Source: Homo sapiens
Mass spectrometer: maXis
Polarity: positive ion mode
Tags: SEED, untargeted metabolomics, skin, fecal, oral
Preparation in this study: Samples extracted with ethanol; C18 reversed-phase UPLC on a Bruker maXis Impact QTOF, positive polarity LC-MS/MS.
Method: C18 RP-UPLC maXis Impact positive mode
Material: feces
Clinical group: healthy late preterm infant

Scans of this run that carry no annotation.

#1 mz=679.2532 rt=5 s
m/e       I
-------------------
337.1045  0.494
338.1074  0.099
365.1358  1.000
366.1385  0.177

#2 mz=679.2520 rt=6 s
m/e       I
-------------------
337.1048  0.575
338.1066  0.092
365.1357  1.000
366.1390  0.267

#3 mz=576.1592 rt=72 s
m/e       I
-------------------
233.0802  0.088
236.0593  0.069
254.0706  0.079
261.1114  0.500
262.1143  0.047
337.1076  1.000
338.1092  0.202
358.0929  0.041
365.1383  0.886
366.1378  0.242

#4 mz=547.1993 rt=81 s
m/e       I
-------------------
233.0799  0.174
337.1070  1.000
338.1118  0.225

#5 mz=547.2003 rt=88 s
m/e       I
-------------------
233.0815  0.116
337.1077  1.000
338.1092  0.190

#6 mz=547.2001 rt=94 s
m/e       I
-------------------
233.0804  0.128
337.1079  1.000
338.1109  0.194

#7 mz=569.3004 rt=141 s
m/e       I
-------------------
149.0608  0.050
164.1089  0.167
196.1357  0.169
210.1175  0.055
230.1436  0.069
245.1877  0.126
251.1298  0.044
277.1907  0.085
323.2007  1.000
324.2076  0.227
337.1089  0.041
353.2114  0.144
371.2229  0.125
389.2362  0.104
392.1929  0.047
533.2854  0.060

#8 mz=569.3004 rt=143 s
m/e       I
-------------------
164.1079  0.102
186.1160  0.056
196.1354  0.344
197.1376  0.044
210.1157  0.091
212.1308  0.051
230.1432  0.066
245.1887  0.164
277.1945  0.059
323.2007  1.000
324.2045  0.198
325.2112  0.080
353.2119  0.176
354.2163  0.060
371.2234  0.204
372.2250  0.047
389.2335  0.111
390.2415  0.050
533.2775  0.069
551.2814  0.046

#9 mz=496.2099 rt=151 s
m/e       I
-------------------
115.0403  0.048
133.0511  0.052
153.0573  0.162
154.0625  0.046
170.0591  0.083
185.0837  1.000
186.0848  0.108
194.0597  0.083
197.0819  0.058
209.0848  0.128
210.0895  0.041
227.0927  0.091
263.0902  0.044
337.1106  0.059

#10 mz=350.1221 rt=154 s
m/e       I
-------------------
106.0666  1.000
107.0694  0.073
114.0019  0.185
114.0386  0.163
118.0662  0.191
121.0119  0.044
137.0733  0.059
146.0623  0.117
160.0445  0.337
162.0399  0.045
164.0553  0.203
165.0670  0.116
174.0573  0.234
192.0505  0.237
193.0589  0.045

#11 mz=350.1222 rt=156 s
m/e       I
-------------------
106.0664  1.000
107.0702  0.068
114.0022  0.217
114.0386  0.140
118.0668  0.175
121.0121  0.044
146.0623  0.110
147.0277  0.047
160.0450  0.309
162.0394  0.042
164.0551  0.172
165.0675  0.093
174.0569  0.157
192.0500  0.183

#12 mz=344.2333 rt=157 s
m/e       I
-------------------
89.0612   0.322
105.0352  1.000
106.0401  0.043
133.0877  0.151
163.0775  0.918
164.0805  0.082
177.1169  0.044
186.1520  0.175

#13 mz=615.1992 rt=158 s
m/e       I
-------------------
301.0768  0.133
337.1103  1.000
338.1120  0.224

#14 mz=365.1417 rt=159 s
m/e       I
-------------------
305.1615  0.349
306.1634  0.073
363.1091  0.045
363.1683  1.000
365.1445  0.213

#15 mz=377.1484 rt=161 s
m/e       I
-------------------
105.0343  0.033
149.0620  0.069
261.1362  0.046
319.1414  0.510
320.1443  0.082
377.1481  1.000

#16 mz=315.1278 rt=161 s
m/e       I
-------------------
105.0351  0.339
149.0616  1.000
150.0654  0.102

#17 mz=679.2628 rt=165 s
m/e       I
-------------------
337.1103  0.503
338.1159  0.132
365.1422  1.000
366.1466  0.237

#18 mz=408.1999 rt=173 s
m/e       I
-------------------
105.0366  0.123
149.0610  0.095
349.1882  1.000
350.1957  0.107
408.2035  0.596

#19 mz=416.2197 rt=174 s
m/e       I
-------------------
87.0461   0.113
89.0634   0.046
103.0402  1.000
103.0767  0.043
104.0442  0.108
131.0693  0.043
133.0873  0.129
147.0673  0.205
149.0636  0.057
163.0968  0.048
191.0965  0.043
235.1211  0.060
363.1675  0.071

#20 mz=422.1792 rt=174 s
m/e       I
-------------------
105.0343  0.043
106.0672  0.052
160.0472  0.049
180.9943  0.072
305.1606  0.110
363.1066  0.051
363.1680  1.000
364.1700  0.166
365.1679  0.051
422.1765  0.469

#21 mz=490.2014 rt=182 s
m/e       I
-------------------
93.0699   0.057
103.0415  0.054
107.0868  0.061
109.1019  0.048
131.0870  0.059
133.1011  0.107
142.9441  0.059
143.0861  0.106
145.1031  0.185
147.1190  0.158
149.0613  0.048
155.0874  0.041
157.1032  0.214
158.1061  0.064
159.1175  0.174
160.1222  0.051
161.1350  0.055
171.1206  0.076
173.1366  0.071
183.1189  0.122
185.1374  0.044
197.1357  0.112
199.1493  0.284
211.1503  0.063
213.1671  0.098
215.0275  0.058
225.1685  0.063
253.1988  1.000
254.2038  0.243
271.2104  0.506
272.2162  0.080
337.1113  0.057
351.1658  0.137
487.1863  0.087
488.1880  0.074

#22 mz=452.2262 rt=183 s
m/e       I
-------------------
140.0688  0.155
149.0609  0.167
233.0825  0.160
393.2169  1.000
394.2174  0.304
452.2260  0.960

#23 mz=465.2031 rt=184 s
m/e       I
-------------------
81.0728   0.054
149.0614  0.054
235.0938  0.051
285.0695  0.064
407.1959  0.319
408.2042  0.169
465.2042  1.000

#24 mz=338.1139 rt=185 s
m/e       I
-------------------
84.0452   0.243
86.0986   0.507
116.0737  1.000
129.0670  0.266
131.0036  0.231
149.0132  0.217
197.1336  0.690
215.0293  0.156
338.1153  0.839

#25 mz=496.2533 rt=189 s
m/e       I
-------------------
337.1076  0.052
437.2440  0.931
438.2451  0.130
439.2521  0.043
496.2543  1.000

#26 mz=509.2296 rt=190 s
m/e       I
-------------------
103.0417  0.013
126.0546  0.016
149.0628  0.016
181.0522  0.022
204.0887  0.030
393.2201  0.022
451.2220  0.246
452.2246  0.062
509.2292  1.000

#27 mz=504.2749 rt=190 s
m/e       I
-------------------
87.0461   0.120
103.0408  1.000
126.0580  0.160
131.0737  0.118
133.0843  0.091
147.0648  0.177
163.0982  0.091
204.0900  0.132
207.1287  0.121
235.1206  0.100
253.1648  0.066
337.1114  0.092
451.2239  0.334

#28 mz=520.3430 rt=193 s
m/e       I
-------------------
89.0619   0.582
133.0883  1.000
134.0922  0.066
177.1149  0.294
221.1401  0.046
337.1123  0.041
503.3192  0.145

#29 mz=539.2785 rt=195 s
m/e       I
-------------------
337.1070  0.012
338.1169  0.007
441.3217  0.007
481.2698  0.115
482.2742  0.020
539.2781  1.000

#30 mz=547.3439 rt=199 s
m/e       I
-------------------
89.0609   0.321
133.0885  0.289
177.1167  0.070
233.0815  0.127
333.2303  0.061
337.1111  1.000
338.1151  0.198
458.2476  0.058
476.2561  0.044

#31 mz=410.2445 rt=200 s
m/e       I
-------------------
79.0570   0.058
95.0880   0.048
105.0716  0.085
107.0879  0.112
121.1053  0.081
133.1043  0.068
135.1200  0.079
143.0874  0.098
145.1050  0.182
147.1200  0.165
157.1053  0.266
159.1193  0.314
160.1234  0.076
171.1218  0.050
173.1314  0.066
175.1152  0.049
175.1526  0.058
177.1313  0.078
183.1220  0.110
185.1351  0.072
187.1532  0.082
197.1390  0.161
199.1548  0.048
200.1584  0.057
211.1516  0.093
213.1674  0.060
225.1752  0.093
229.1635  0.233
230.1591  0.065
251.1817  0.051
253.2001  1.000
254.2014  0.166
271.2096  0.672
272.2101  0.184
289.2244  0.096
290.2222  0.059

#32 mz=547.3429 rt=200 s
m/e       I
-------------------
233.0852  0.167
333.2251  0.061
337.1122  1.000
338.1154  0.188
412.2942  0.073
476.2581  0.041

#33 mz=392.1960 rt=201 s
m/e       I
-------------------
79.0566   0.044
107.0847  0.075
121.0671  0.052
131.0865  0.041
133.0671  0.624
134.0699  0.042
145.0669  0.105
157.0672  0.539
158.0707  0.125
159.0835  1.000
159.1224  0.052
160.0897  0.105
171.0835  0.104
173.1013  0.077
175.0794  0.044
183.0845  0.087
185.0975  0.050
197.0150  0.053
197.0988  0.107
198.1077  0.106
199.1118  0.079
211.1143  0.077
251.1488  0.098
253.1624  0.941
254.1696  0.143
271.1742  0.218

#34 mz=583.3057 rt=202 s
m/e       I
-------------------
267.1621  1.000
268.1628  0.097
337.1108  0.242
338.1193  0.041
445.2369  0.043
581.3817  0.043
583.3051  0.708

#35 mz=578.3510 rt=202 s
m/e       I
-------------------
103.0419  0.078
133.0871  0.066
261.1159  0.117
265.1432  0.043
267.1614  1.000
268.1685  0.119
337.1130  0.562
338.1158  0.141
365.1487  0.326
366.1406  0.056

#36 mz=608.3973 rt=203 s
m/e       I
-------------------
87.0455   0.042
89.0619   0.475
133.0883  1.000
134.0915  0.049
175.0983  0.060
177.1153  0.427
178.1201  0.050
221.1429  0.113
267.1604  0.346
268.1669  0.043
337.1128  0.063
365.1425  0.089
450.2218  0.046
575.2358  0.059
591.3702  0.212
592.3749  0.052
608.4021  0.088

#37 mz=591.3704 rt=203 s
m/e       I
-------------------
87.0463   0.097
89.0615   0.612
103.0407  0.084
126.0245  0.041
133.0885  1.000
134.0923  0.128
175.1023  0.055
177.1167  0.258
178.1166  0.041
267.1610  0.059
275.0968  0.064
337.1102  0.184
338.1099  0.054
351.2336  0.048
365.1448  0.067
478.2709  0.054
554.2556  0.053
572.2690  0.085

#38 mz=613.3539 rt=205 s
m/e       I
-------------------
145.1128  0.019
157.1039  0.023
205.1265  0.020
245.0736  0.029
263.0820  0.064
267.1577  0.067
268.1627  0.064
295.2102  0.039
301.0995  0.073
319.1135  0.120
320.1012  0.019
337.1097  0.042
353.2528  0.020
411.1939  0.035
611.3438  0.023
613.3536  1.000

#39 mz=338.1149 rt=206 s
m/e       I
-------------------
105.0342  0.173
119.0871  0.169
131.0878  0.184
136.9242  0.194
149.0616  0.165
154.9363  0.319
157.1020  0.175
159.1201  0.237
163.0789  0.163
172.9451  0.554
190.9571  0.423
279.2168  0.184
338.1156  1.000

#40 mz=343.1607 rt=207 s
m/e       I
-------------------
105.0352  0.873
106.0381  0.072
163.0785  1.000
164.0819  0.140
190.9523  0.041
203.1305  0.045
